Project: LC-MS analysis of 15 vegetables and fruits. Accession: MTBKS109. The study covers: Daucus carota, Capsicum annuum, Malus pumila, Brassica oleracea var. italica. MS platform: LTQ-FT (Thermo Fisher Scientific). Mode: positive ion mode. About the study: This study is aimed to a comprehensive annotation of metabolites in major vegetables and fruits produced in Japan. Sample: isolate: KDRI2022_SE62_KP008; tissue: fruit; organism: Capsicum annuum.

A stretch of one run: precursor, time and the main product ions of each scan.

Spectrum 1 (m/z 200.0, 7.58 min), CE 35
158.8,100 181.9,7

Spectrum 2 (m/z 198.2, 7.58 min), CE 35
66.9,9 68.8,45 71.8,18 78.9,18 80.9,37 83.0,83 85.9,14 92.9,26 94.9,37 96.9,100 100.0,24 107.0,47 109.0,15 110.9,23 113.9,20 121.0,40 124.9,19 128.1,17 142.1,10 156.2,12 157.0,12 180.0,17

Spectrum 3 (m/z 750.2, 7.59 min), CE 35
280.3,50 291.9,15 704.5,45 729.3,71 731.5,74 736.7,100

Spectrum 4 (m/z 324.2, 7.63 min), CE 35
212.1,3 268.1,100

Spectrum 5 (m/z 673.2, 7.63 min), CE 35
221.1,26 276.9,63 355.0,29 456.5,29 607.8,62 623.4,51 626.5,97 644.8,18 648.7,30 655.6,95 656.8,100 673.5,79

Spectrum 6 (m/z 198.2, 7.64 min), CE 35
66.8,17 68.8,46 71.9,20 78.8,16 80.9,45 82.9,87 85.9,16 92.9,33 94.9,39 96.8,100 99.9,26 106.9,43 111.0,35 114.0,37 121.0,58 123.9,10 124.9,14 127.9,20 134.9,18 139.0,12 156.7,31 180.1,40

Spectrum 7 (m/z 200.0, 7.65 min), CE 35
122.0,2 158.9,100 182.1,6

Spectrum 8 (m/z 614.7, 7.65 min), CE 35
219.2,38 227.2,27 257.1,51 262.9,29 282.7,26 322.8,40 334.6,100 341.2,18 356.4,28 423.3,34 464.1,72 542.6,32 573.1,28 573.9,93 588.5,31 594.9,100 596.6,23 597.3,76

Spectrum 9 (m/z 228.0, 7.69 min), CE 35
186.8,100 210.0,6

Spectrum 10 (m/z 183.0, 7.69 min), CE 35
141.8,100 165.0,2

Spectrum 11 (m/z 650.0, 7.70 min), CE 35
312.8,12 325.0,10 399.3,21 603.9,22 604.6,28 606.3,27 608.7,36 621.3,73 631.8,100

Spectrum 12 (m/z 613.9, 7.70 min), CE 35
245.1,14 305.1,42 307.3,28 347.6,7 359.1,16 415.2,22 454.9,68 484.5,100 487.5,9 508.0,8 509.0,52 522.3,13 565.9,11 567.9,26 568.7,58

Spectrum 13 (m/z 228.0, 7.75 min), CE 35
182.0,4 186.8,100 200.0,3 209.3,2 210.1,5

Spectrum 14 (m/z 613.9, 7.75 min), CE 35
252.3,65 256.9,12 305.7,39 307.4,35 331.2,32 335.8,49 347.6,36 357.9,37 455.2,42 473.2,64 514.0,45 546.8,24 549.5,50 568.8,61 569.5,65 572.8,100 574.5,96 578.9,35 590.7,37 597.0,28

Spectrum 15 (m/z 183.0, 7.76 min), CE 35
141.8,100 165.0,3

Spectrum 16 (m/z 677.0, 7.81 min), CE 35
500.3,41 531.9,100 573.2,56 578.3,65 579.0,43 601.5,21 659.2,41

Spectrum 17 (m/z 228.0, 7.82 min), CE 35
186.8,100 199.9,3 210.0,6

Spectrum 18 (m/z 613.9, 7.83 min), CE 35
176.7,5 270.2,6 306.2,6 415.2,10 429.3,15 455.0,47 484.2,30 497.7,6 540.5,21 545.8,27 553.3,18 568.3,39 569.3,11 570.0,6 572.2,36 578.0,16 585.9,34 590.9,35 596.1,9 597.3,100

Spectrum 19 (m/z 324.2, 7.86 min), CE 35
212.1,2 268.1,31 269.1,100 306.9,2

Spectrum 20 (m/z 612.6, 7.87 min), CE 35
287.4,64 355.3,24 480.1,56 489.1,38 508.2,60 530.8,37 553.5,11 569.4,11 581.0,32 583.4,17 595.8,22 603.2,100 604.6,49

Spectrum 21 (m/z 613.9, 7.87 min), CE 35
199.2,44 221.0,30 255.1,7 280.2,12 357.1,17 393.2,24 416.3,13 455.4,24 473.2,8 484.9,13 512.3,17 534.1,15 587.9,10 595.6,100 597.2,8 600.7,25

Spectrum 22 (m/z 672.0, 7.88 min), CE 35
257.4,43 362.4,82 419.4,40 429.2,76 451.4,15 490.7,35 522.9,30 531.0,25 567.4,83 618.2,53 625.5,99 626.9,14 653.7,27 655.1,100

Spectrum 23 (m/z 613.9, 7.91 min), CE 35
221.0,22 277.1,27 349.5,31 355.2,97 415.3,80 451.1,89 455.0,28 551.0,80 554.4,82 567.6,20 569.2,42 570.7,32 581.8,37 584.6,24 595.0,95 595.7,100 597.6,22

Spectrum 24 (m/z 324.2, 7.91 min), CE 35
212.2,3 213.1,3 268.2,35 269.2,100 307.0,4

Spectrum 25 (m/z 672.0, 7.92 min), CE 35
397.2,86 429.1,64 445.3,55 463.3,90 513.1,52 567.5,86 625.8,33 643.3,29 651.1,42 653.4,100

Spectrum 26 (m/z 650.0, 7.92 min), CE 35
291.2,8 309.5,100 498.9,12 535.3,26 594.5,38 616.0,18

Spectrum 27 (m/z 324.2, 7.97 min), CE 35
212.1,4 268.2,100

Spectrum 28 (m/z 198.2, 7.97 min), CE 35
66.9,18 68.9,40 70.8,15 72.0,19 78.8,15 80.9,45 82.8,100 86.0,25 92.9,40 94.8,44 96.8,94 100.0,33 107.0,50 109.0,15 110.9,30 114.0,26 121.0,71 125.0,25 128.1,31 135.0,13 156.0,13 180.0,26

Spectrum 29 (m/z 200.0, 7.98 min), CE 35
82.9,2 121.9,2 158.8,100 182.1,7

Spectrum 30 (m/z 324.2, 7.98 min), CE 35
213.1,3 268.2,35 269.1,100 307.0,2

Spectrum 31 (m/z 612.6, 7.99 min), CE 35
281.1,32 283.1,15 305.5,65 355.0,16 369.1,13 370.6,24 384.1,16 406.8,16 484.6,36 507.9,87 532.9,33 566.7,53 567.4,14 571.5,10 585.0,22 594.2,58 603.1,26 612.6,100

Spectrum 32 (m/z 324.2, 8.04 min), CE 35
212.0,4 268.1,100

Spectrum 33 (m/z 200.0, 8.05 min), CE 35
83.7,2 94.0,2 158.8,100 172.0,2 181.9,10

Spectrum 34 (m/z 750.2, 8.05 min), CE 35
473.6,31 713.3,13 719.4,25 722.5,58 727.1,54 731.5,100 732.8,41 734.4,9

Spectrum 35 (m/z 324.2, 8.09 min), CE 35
212.1,3 268.1,100

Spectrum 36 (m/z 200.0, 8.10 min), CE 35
158.9,100 164.1,2 182.0,11

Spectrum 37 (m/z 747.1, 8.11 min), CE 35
522.5,77 682.6,45 705.2,29 710.8,38 723.0,14 728.0,79 729.3,100

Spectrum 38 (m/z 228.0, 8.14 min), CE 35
182.1,2 186.8,100 200.0,2 209.9,6

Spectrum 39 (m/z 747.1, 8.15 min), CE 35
665.6,26 693.5,39 700.6,100 722.3,46 728.9,54 730.5,36

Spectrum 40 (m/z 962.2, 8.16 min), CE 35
433.1,16 781.2,34 859.9,74 907.7,100

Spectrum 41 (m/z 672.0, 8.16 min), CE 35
260.3,61 299.1,36 308.8,26 375.1,22 455.0,93 479.2,78 486.9,47 551.6,63 567.3,59 579.5,68 626.3,93 643.1,47 653.7,79 654.9,69 663.4,100

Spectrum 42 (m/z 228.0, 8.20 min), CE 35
186.9,100 192.0,2 200.0,3 209.0,2 210.0,9

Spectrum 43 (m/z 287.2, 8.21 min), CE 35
109.1,6 125.0,8 146.9,8 162.8,21 170.9,12 174.8,9 187.1,17 189.2,12 199.0,10 201.9,8 211.1,8 214.1,6 222.9,14 224.8,56 227.4,9 231.1,11 239.2,6 244.8,7 245.7,12 268.1,6 269.2,100 275.4,26

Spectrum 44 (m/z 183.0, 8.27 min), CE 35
104.9,2 141.7,100 164.9,3

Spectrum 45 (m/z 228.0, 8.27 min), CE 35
94.8,2 182.1,3 186.8,100 209.1,2 210.1,7

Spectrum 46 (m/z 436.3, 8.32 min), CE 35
149.0,2 260.7,2 391.0,100 418.0,3

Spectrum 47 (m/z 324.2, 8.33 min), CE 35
212.2,2 213.1,2 268.2,40 269.2,100 306.8,3

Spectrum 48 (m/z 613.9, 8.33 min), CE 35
205.1,36 305.2,41 308.5,17 323.1,15 349.4,96 357.0,67 399.2,41 411.2,73 451.5,27 455.3,80 473.3,45 501.1,37 504.8,37 543.4,96 567.5,35 572.9,24 580.4,56 596.2,100

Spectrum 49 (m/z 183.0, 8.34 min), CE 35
141.8,100 165.0,2 174.2,2

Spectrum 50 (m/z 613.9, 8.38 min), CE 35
173.0,35 178.9,24 221.1,66 223.3,49 243.4,28 309.5,35 355.1,14 397.4,24 462.2,37 495.9,19 556.5,90 565.8,56 567.9,30 578.0,46 594.1,100 596.0,37

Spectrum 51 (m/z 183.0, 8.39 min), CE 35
104.9,2 141.8,100 159.8,2 164.9,2

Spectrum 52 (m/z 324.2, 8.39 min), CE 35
213.0,3 268.1,35 269.1,100 307.1,2

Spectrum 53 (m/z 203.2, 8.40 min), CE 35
112.0,10 129.0,100

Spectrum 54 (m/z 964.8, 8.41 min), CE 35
898.4,34 907.2,100

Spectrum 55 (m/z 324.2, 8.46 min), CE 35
212.1,3 268.1,100

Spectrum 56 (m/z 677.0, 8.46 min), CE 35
426.1,14 428.0,65 613.9,32 658.7,100

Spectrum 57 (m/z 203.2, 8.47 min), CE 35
112.0,9 128.9,100

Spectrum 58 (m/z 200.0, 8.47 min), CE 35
96.9,3 128.8,2 158.9,100 176.7,4 182.0,12

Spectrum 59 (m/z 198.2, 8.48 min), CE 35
66.8,24 69.0,54 71.9,22 79.0,26 80.8,49 82.8,100 85.7,28 93.0,41 94.9,41 96.9,98 100.0,38 106.9,47 111.0,41 113.9,29 121.0,73 124.9,21 128.0,44 135.0,15 156.1,17 157.0,19 163.1,21 180.1,47

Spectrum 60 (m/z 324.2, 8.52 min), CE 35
212.2,3 268.1,100
